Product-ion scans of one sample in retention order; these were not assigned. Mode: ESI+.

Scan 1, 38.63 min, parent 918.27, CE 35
strong (>30%): 302.08 303.05 756.14 757.12
medium (5-30%): 464.08 465.18
weak (<5%): 446.09

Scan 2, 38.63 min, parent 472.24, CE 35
strong (>30%): 454.26 455.27
medium (5-30%): 222.04 236.05 383.19 397.21 401.31 456.33
weak (<5%): 164.99 220.07 221.09 234.04 237.15 293.25 309.23 310.19 373.28 384.29 398.20

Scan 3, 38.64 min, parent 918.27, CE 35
strong (>30%): 303.08 757.06 758.16
medium (5-30%): 302.07 304.02 464.22 465.12
weak (<5%): 466.03

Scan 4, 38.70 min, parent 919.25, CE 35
strong (>30%): 303.03 757.10
medium (5-30%): 302.16 464.29 465.17 756.26

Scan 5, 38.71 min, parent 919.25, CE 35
strong (>30%): 303.07 757.10 758.17
medium (5-30%): 304.11 465.05
weak (<5%): 302.03 464.31 466.17 627.07

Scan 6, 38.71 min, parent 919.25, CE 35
strong (>30%): 303.06 304.07 758.11
medium (5-30%): 465.07 466.05 757.09 759.11
weak (<5%): 302.16 305.12 467.12 628.12

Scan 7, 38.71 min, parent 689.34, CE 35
strong (>30%): 542.11 661.36
medium (5-30%): 443.02 671.11
weak (<5%): 296.17 314.00 475.26 576.28 618.16 662.58 672.44

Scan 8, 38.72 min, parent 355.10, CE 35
strong (>30%): 163.02
medium (5-30%): 309.11 336.34 337.45
weak (<5%): 144.87 174.82 183.20 201.09 214.12 271.39 282.16 285.07 306.70 323.03 330.91 334.46

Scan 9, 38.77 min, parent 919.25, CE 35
strong (>30%): 303.04 757.03
medium (5-30%): 465.10
weak (<5%): 302.18 627.13

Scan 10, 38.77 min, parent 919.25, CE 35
strong (>30%): 303.04 757.10 758.09
medium (5-30%): 304.13 465.09
weak (<5%): 466.10 627.04

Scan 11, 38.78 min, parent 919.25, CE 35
strong (>30%): 303.08 304.12 758.11 759.19
medium (5-30%): 305.09 465.03 466.08 467.16 757.10

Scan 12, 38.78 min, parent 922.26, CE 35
strong (>30%): 303.06 304.06 759.11 760.19
medium (5-30%): 305.06 465.06 466.03 467.07 757.07 758.08
weak (<5%): 306.09 447.14 468.25 629.20

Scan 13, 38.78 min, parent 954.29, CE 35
strong (>30%): 336.96 792.14 935.46
medium (5-30%): 290.99 291.99 338.18 470.27 499.09 507.47 569.15 576.39 615.43 628.77 639.40 640.38 645.03 667.99 724.42 732.92 735.68 743.40 761.32 764.92 783.43 791.36 824.52 857.89 864.06 872.41 908.08 915.04 920.14 920.86 937.24 940.83 944.86

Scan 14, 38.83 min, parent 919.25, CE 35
strong (>30%): 303.05 757.04
medium (5-30%): 465.03
weak (<5%): 627.22

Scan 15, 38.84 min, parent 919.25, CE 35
strong (>30%): 303.03 304.07 758.11 759.12
medium (5-30%): 305.05 465.02 466.07 467.16 757.08
weak (<5%): 628.15

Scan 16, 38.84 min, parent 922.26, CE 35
strong (>30%): 303.04 304.04 759.10 760.11
medium (5-30%): 305.04 465.11 466.06 467.05 757.07 758.11
weak (<5%): 306.10 447.20 449.22 468.08 629.17

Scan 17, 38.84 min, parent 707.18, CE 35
strong (>30%): 293.60 323.27 337.21 478.18 495.39 545.36 591.20 677.39 684.77 689.20 689.82
medium (5-30%): 226.93 233.26 336.25 365.94 419.28 455.24 456.03 457.29 476.45 494.40 496.52 514.28 570.00 592.44 635.63 663.64 671.15 688.11 698.32

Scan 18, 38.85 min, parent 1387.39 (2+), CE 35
strong (>30%): 915.44 953.16 975.34

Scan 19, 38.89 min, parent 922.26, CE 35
strong (>30%): 303.04 304.06 758.26 759.14
medium (5-30%): 305.08 465.17 466.09 467.03 757.09 760.18
weak (<5%): 306.14 468.05

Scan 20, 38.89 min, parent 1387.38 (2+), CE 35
strong (>30%): 771.30 903.32 992.34 1225.44 1244.73 1326.51 1335.66
medium (5-30%): 412.92 882.77

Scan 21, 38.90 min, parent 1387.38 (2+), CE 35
strong (>30%): 906.44 934.03 1096.14
medium (5-30%): 725.15

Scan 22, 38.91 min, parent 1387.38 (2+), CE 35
strong (>30%): 703.64 933.55 1079.17 1095.11 1143.36 1311.42 1630.24

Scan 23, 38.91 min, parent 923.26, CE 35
strong (>30%): 303.10 304.09 305.06 759.25 760.12 761.16
medium (5-30%): 306.06 465.21 466.08 467.04 468.01 758.17
weak (<5%): 307.02 469.18 629.18 629.97 757.36

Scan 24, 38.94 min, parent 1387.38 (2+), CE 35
strong (>30%): 1305.77
medium (5-30%): 1369.37

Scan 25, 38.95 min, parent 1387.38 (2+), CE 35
strong (>30%): 754.47 844.99 899.53 904.60 912.63 920.31 934.68 1026.39 1043.96 1226.37
medium (5-30%): 1046.18

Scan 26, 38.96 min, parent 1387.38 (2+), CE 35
strong (>30%): 1095.27

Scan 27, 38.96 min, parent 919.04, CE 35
strong (>30%): 303.03 757.04
medium (5-30%): 465.03
weak (<5%): 627.20

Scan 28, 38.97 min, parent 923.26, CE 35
strong (>30%): 303.05 304.07 305.05 759.09 760.09 761.08
medium (5-30%): 306.05 465.19 466.11 467.05 468.06 758.10
weak (<5%): 307.09 469.15 629.11 630.13 757.44

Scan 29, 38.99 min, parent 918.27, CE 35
strong (>30%): 302.00 756.19

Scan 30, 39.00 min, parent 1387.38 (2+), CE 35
strong (>30%): 881.23 1078.59 1341.16 1370.64 1388.89 1774.38
medium (5-30%): 736.56 772.28 1080.32 1226.11

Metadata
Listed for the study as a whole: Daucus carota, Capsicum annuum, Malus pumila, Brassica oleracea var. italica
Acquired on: LTQ-FT (Thermo Fisher Scientific)
Sample: isolate: KDRI2022_SE62_KP006; tissue: fruit; organism: Solanum melongena
Data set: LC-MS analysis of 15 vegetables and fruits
